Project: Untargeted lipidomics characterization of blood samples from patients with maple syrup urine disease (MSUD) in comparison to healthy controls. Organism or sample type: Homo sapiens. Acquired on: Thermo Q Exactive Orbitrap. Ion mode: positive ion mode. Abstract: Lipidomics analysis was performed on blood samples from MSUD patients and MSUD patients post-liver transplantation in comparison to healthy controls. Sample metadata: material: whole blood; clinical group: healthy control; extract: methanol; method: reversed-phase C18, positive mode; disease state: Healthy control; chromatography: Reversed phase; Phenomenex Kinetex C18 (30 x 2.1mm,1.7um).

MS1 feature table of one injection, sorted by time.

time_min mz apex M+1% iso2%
0.12 248.1497 7.7e3 - -
0.13 335.1257 1.0e4 - -
0.13 303.2323 9.3e3 - -
0.13 181.0651 8.6e3 - -
0.15 521.5131 6.9e3 - -
0.15 225.1852 7.0e3 - -
0.18 266.9666 2.6e5 - -
0.22 188.0710 3.0e5 - -
0.24 230.9436 3.4e5 - -
0.24 158.9224 3.2e5 - -
0.24 164.9305 2.9e5 - -
0.24 216.0149 2.8e5 - -
0.24 246.9176 2.3e5 - -
0.24 142.9484 1.9e5 - -
0.26 207.9890 3.7e5 - -
0.26 165.9670 3.6e5 - -
0.26 314.9833 3.4e5 - -
0.26 450.8093 3.3e5 - -
0.26 351.0020 3.2e5 - -
0.26 522.9117 3.2e5 - -
0.26 530.8158 3.2e5 - -
0.26 548.7868 3.0e5 - -
0.26 442.9057 3.0e5 - -
0.26 360.9024 2.9e5 - -
0.26 277.1048 2.8e5 - -
0.26 174.8961 2.8e5 - -
0.26 210.8730 2.7e5 - -
0.26 464.7863 2.4e5 - -
0.26 466.7835 2.1e5 - -
0.26 208.9729 1.9e5 - -
0.26 364.8605 1.6e5 - -
0.28 638.8611 3.9e5 - -
0.28 346.9311 3.7e5 - -
0.28 646.2756 3.6e5 - -
0.28 296.8714 3.5e5 - -
0.28 736.8370 3.4e5 - -
0.28 376.8764 3.4e5 - -
0.28 718.8644 3.1e5 - -
0.28 510.9391 3.0e5 - -
0.28 308.9338 2.7e5 - -
0.28 151.9513 2.4e5 - -
0.28 816.8409 2.4e5 - -
0.28 548.9535 2.3e5 - -
0.28 526.9125 2.2e5 - -
0.28 476.8516 2.1e5 - -
0.28 494.9646 2.1e5 - -
0.28 446.9483 2.0e5 - -
0.28 231.9888 2.0e5 - -
0.28 608.9155 1.7e5 - -
0.28 278.8811 1.6e5 - -
0.28 408.8246 1.6e5 - -
0.28 391.2090 1.6e5 - -
0.28 558.8556 1.5e5 - -
0.28 362.9050 1.3e5 - -
0.28 312.8453 1.2e5 - -
0.30 700.8412 3.9e5 - -
0.30 954.8378 3.7e5 - -
0.30 766.7864 3.6e5 - -
0.30 336.8899 3.6e5 - -
0.30 342.8792 3.6e5 - -
0.30 320.9162 3.5e5 - -
0.30 716.8159 3.4e5 - -
0.30 552.8096 3.2e5 - -
0.30 406.9110 3.2e5 - -
0.30 180.9665 3.1e5 - -
0.30 824.9121 3.0e5 - -
0.30 938.8631 2.9e5 - -
0.30 732.7891 2.9e5 - -
0.30 504.8039 2.9e5 - -
0.30 686.7827 2.9e5 - -
0.30 970.8109 2.9e5 - -
0.30 470.8638 2.9e5 - -
0.30 214.8501 2.8e5 - -
0.30 429.1670 2.8e5 - -
0.30 454.8900 2.8e5 - -
0.30 684.7834 2.8e5 - -
0.30 376.8586 2.7e5 - -
0.30 506.8015 2.6e5 - -
0.30 832.8158 2.6e5 - -
0.30 814.7931 2.6e5 - -
0.30 392.8323 2.6e5 - -
0.30 440.8566 2.6e5 - -
0.30 418.8927 2.5e5 - -
0.30 798.8190 2.4e5 - -
0.30 358.8532 2.4e5 - -
0.30 848.7904 2.4e5 - -
0.30 744.9082 2.4e5 - -
0.30 372.8294 2.3e5 - -
0.30 598.8743 2.2e5 - -
0.30 326.9051 2.2e5 - -
0.30 286.9311 2.2e5 - -
0.30 406.8269 2.1e5 - -
0.30 500.8960 2.0e5 - -
0.30 1052.8145 2.0e5 - -
0.30 972.8111 2.0e5 - -
0.30 574.8291 1.9e5 - -
0.30 696.8512 1.9e5 - -
0.30 493.1827 1.9e5 - -
0.30 808.8030 1.8e5 - -
0.30 922.8886 1.8e5 - -
0.30 140.9365 1.8e5 - -
0.30 438.9161 1.7e5 - -
0.30 155.7828 1.6e5 - -
0.30 624.8883 1.6e5 - -
0.30 405.1675 1.5e5 - -
0.30 778.8548 1.5e5 - -
0.30 360.8843 1.4e5 - -
0.30 680.8779 1.4e5 - -
0.32 888.8077 4.0e5 - -
0.32 432.3109 3.4e5 - -
0.32 302.9048 2.5e5 - -
0.32 516.8702 2.3e5 - -
0.32 630.2801 2.0e5 - -
0.32 238.9136 2.0e5 - -
0.32 890.8069 1.9e5 - -
0.32 146.0189 1.8e5 - -
0.32 393.2039 1.7e5 - -
0.32 375.2143 1.5e5 - -
0.32 384.9076 1.5e5 - -
0.32 333.2055 1.2e5 - -
0.34 552.3296 3.4e5 - -
0.34 223.0247 2.5e5 - -
0.34 207.0508 2.1e5 - -
0.34 413.1715 2.1e5 - -
0.34 228.1959 1.8e5 - -
0.34 411.2967 1.6e5 - -
0.34 136.9358 1.4e5 - -
0.34 193.0351 1.3e5 - -
0.34 588.2337 1.2e5 - -
0.36 277.2163 3.5e5 - -
0.36 437.1938 3.4e5 - -
0.36 373.1754 3.4e5 - -
0.36 550.2774 2.7e5 - -
0.36 278.9518 2.6e5 - -
0.36 431.1830 1.7e5 - -
0.36 360.9554 1.6e5 - -
0.36 471.1524 1.5e5 - -
0.36 376.9296 1.5e5 - -
0.38 295.2268 4.0e5 23 -
0.38 330.2639 3.9e5 - -
0.38 335.2197 3.4e5 - -
0.38 262.9779 1.2e5 - -
0.38 578.3083 8.8e4 - -
0.38 344.9813 8.5e4 - -
0.38 368.2431 6.5e4 - -
0.38 416.9143 5.5e4 - -
0.38 614.2859 4.8e4 - -
0.41 375.1932 1.6e5 - -
0.41 429.2404 1.1e5 - -
0.41 301.2163 1.0e5 - -
0.41 347.2216 6.9e4 - -
0.41 359.2198 5.8e4 - -
0.41 372.0714 4.3e4 - -
0.41 316.0696 4.2e4 - -
0.41 327.1570 3.8e4 - -
0.43 147.1129 2.5e5 - -
0.43 400.2696 1.3e5 - -
0.43 585.2709 1.1e5 - -
0.43 445.1988 1.1e5 - -
0.43 419.1831 1.1e5 - -
0.43 133.0973 9.5e4 - -
0.43 319.2269 9.2e4 - -
0.43 405.2246 9.0e4 - -
0.43 354.2640 6.3e4 - -
0.43 353.2089 5.9e4 - -
0.43 148.0605 4.9e4 - -
0.43 560.2978 4.7e4 - -
0.43 295.1307 4.2e4 - -
0.43 365.1727 3.9e4 - -
0.43 576.3297 3.2e4 - -
0.45 447.2146 1.0e5 - -
0.45 350.0155 1.0e5 - -
0.45 349.1775 8.8e4 - -
0.45 379.1882 6.7e4 - -
0.45 522.2830 3.7e4 - -
0.45 371.1615 3.7e4 - -
0.45 465.2252 3.5e4 - -
0.45 332.0485 2.5e4 - -
0.47 286.1438 2.9e5 21 -
0.47 574.2912 2.8e5 31 -
0.47 324.0998 2.1e5 26 -
0.47 572.2751 1.6e5 - -
0.47 423.2149 7.7e4 - -
0.47 440.3371 7.6e4 - -
0.47 311.1256 5.0e4 - -
0.47 438.3213 4.2e4 - -
0.47 558.3170 4.1e4 - -
0.47 269.2112 3.7e4 - -
0.47 315.1320 3.2e4 - -
0.47 377.2088 2.7e4 - -
0.47 281.0787 2.4e4 - -
0.49 536.3349 2.6e5 32 -
0.49 269.1284 2.0e5 17 -
0.49 534.3186 1.7e5 29 -
0.49 534.2824 1.6e5 29 -
0.49 289.1412 1.3e5 - -
0.49 469.1624 1.0e5 26 -
0.49 381.2038 9.8e4 - -
0.49 397.1772 7.9e4 - -
0.49 347.1831 7.4e4 - -
